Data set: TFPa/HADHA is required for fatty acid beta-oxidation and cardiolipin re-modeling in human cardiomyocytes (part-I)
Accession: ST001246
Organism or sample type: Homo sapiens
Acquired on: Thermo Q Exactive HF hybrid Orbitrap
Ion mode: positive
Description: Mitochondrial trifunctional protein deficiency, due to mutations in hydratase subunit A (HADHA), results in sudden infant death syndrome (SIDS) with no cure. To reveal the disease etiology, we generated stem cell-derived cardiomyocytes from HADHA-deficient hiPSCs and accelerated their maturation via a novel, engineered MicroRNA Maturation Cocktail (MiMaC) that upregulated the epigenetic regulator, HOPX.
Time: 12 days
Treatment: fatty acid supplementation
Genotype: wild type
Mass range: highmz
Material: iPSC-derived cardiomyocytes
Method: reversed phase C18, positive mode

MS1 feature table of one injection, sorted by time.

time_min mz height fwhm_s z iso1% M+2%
5.56 1279.8263 2.4e5 3 1 71 -
5.56 1944.3988 2.3e5 2 - - -
5.56 1935.9057 1.9e5 3 1 90 102
5.56 1910.3911 1.5e5 2 - - -
5.56 1613.1427 1.5e5 7 - - -
5.56 1537.6118 1.4e5 2 1 96 95
5.56 1930.3939 1.4e5 3 1 98 -
5.56 1913.8939 1.4e5 2 - - -
5.56 1543.6006 1.4e5 3 - - -
5.56 1311.8384 1.3e5 3 - - -
5.57 1551.6333 1.7e5 3 1 48 -
5.57 1950.4002 1.1e5 5 - - -
5.58 1331.8163 3.2e5 4 1 62 40
5.58 1602.1416 2.6e5 3 - - -
5.58 1903.8853 1.3e5 3 - - -
5.58 1911.8697 1.2e5 6 2 117 -
5.58 1902.3676 1.2e5 3 - - -
5.58 1888.8708 7.7e4 3 - - -
5.58 1633.2290 7.7e4 3 - - -
5.58 1926.3758 1.8e5 5 2 130 -
5.58 1892.8534 1.5e5 4 1 84 -
5.58 1914.3611 1.1e5 4 1 116 -
5.58 1959.8594 7.4e4 3 - - -
5.59 1952.3727 2.0e5 6 2 122 -
5.59 1915.8814 1.8e5 5 - - -
5.59 1568.6019 1.3e5 6 - - -
5.59 1904.3612 9.9e4 2 2 188 -
5.60 1550.1031 3.5e5 5 - - -
5.60 1493.0644 3.2e5 4 - - -
5.60 1574.0438 3.2e5 4 1 94 -
5.60 1604.1605 2.6e5 7 - - -
5.60 1939.8584 2.4e5 4 2 121 -
5.60 1939.3521 2.3e5 4 1 126 -
5.60 1941.3761 2.3e5 6 - - -
5.60 1895.3615 2.2e5 4 2 120 -
5.60 1492.0688 2.1e5 3 - - -
5.60 1548.5939 1.9e5 3 - - -
5.60 1452.1272 1.8e5 3 1 59 -
5.60 1936.3706 1.6e5 7 - - -
5.60 1533.5858 1.6e5 5 - - -
5.60 1924.8715 1.4e5 3 1 134 -
5.60 1914.8523 1.3e5 2 - - -
5.60 1965.3708 1.2e5 2 - - -
5.60 1556.5836 1.1e5 4 - - -
5.60 1968.8832 1.1e5 6 - - -
5.60 1882.3558 1.0e5 2 - - -
5.61 1482.0873 3.3e5 4 1 89 56
5.61 1956.3704 2.5e5 6 - - -
5.61 1548.0865 2.5e5 5 - - -
5.61 1566.5745 8.8e4 5 - - -
5.62 1471.0955 4.1e5 7 1 54 -
5.62 1536.3942 3.8e5 3 1 102 52
5.62 1536.4628 2.3e5 3 - - -
5.62 1583.0808 1.6e5 6 - - -
5.62 1443.0397 1.5e5 4 - - -
5.63 1611.1378 3.9e5 6 - - -
5.63 1547.5919 3.0e5 6 - - -
5.63 1946.8465 2.1e5 3 1 89 55
5.63 1924.3629 2.1e5 6 - - -
5.63 1569.5726 1.9e5 2 - - -
5.63 1467.1470 1.6e5 3 - - -
5.63 1950.3439 1.4e5 3 - - -
5.63 1593.2308 1.3e5 6 - - -
5.64 1512.3179 2.5e5 4 1 93 -
5.64 1947.3380 2.0e5 3 1 78 -
5.64 1535.5988 1.8e5 8 1 106 -
5.64 1550.1199 3.2e5 5 - - -
5.64 1956.8855 2.6e5 5 1 59 -
5.64 1896.8784 2.5e5 5 - - -
5.64 1896.3761 2.4e5 3 1 72 -
5.64 1934.8738 2.2e5 2 1 83 -
5.64 1954.8651 2.1e5 5 2 144 -
5.64 1546.0830 2.1e5 4 2 165 -
5.64 1954.3616 2.1e5 6 1 148 -
5.64 1935.3602 1.7e5 4 - - -
5.64 1686.1562 1.7e5 3 - - -
5.64 1964.8562 1.4e5 5 - - -
5.64 1525.1059 1.1e5 3 - - -
5.65 1957.3781 2.2e5 5 - - -
5.65 1929.3680 2.2e5 7 2 148 -
5.65 1910.8652 1.7e5 6 - - -
5.65 1951.8590 1.7e5 2 - - -
5.65 1905.3642 1.3e5 8 - - -
5.65 1571.5886 1.1e5 4 2 129 -
5.65 1544.5771 1.0e5 3 - - -
5.66 1331.8157 3.1e5 4 - - -
5.66 1534.5929 1.9e5 6 - - -
5.66 1912.3632 1.3e5 5 - - -
5.66 1538.5953 9.2e4 4 - - -
5.66 1485.0951 8.7e4 5 - - -
5.66 1613.1458 6.8e4 5 - - -
5.66 1969.8824 6.1e4 7 - - -
5.67 1492.1696 4.1e5 4 - - -
5.67 1439.1534 3.8e5 7 - - -
5.67 1522.6076 2.0e5 2 - - -
5.67 1560.6175 1.0e5 4 - - -
5.67 1510.6119 1.0e5 2 1 74 -
5.67 1965.8849 8.4e4 2 - - -
5.67 1333.8224 7.4e4 2 - - -
5.67 1807.2336 6.2e4 2 - - -
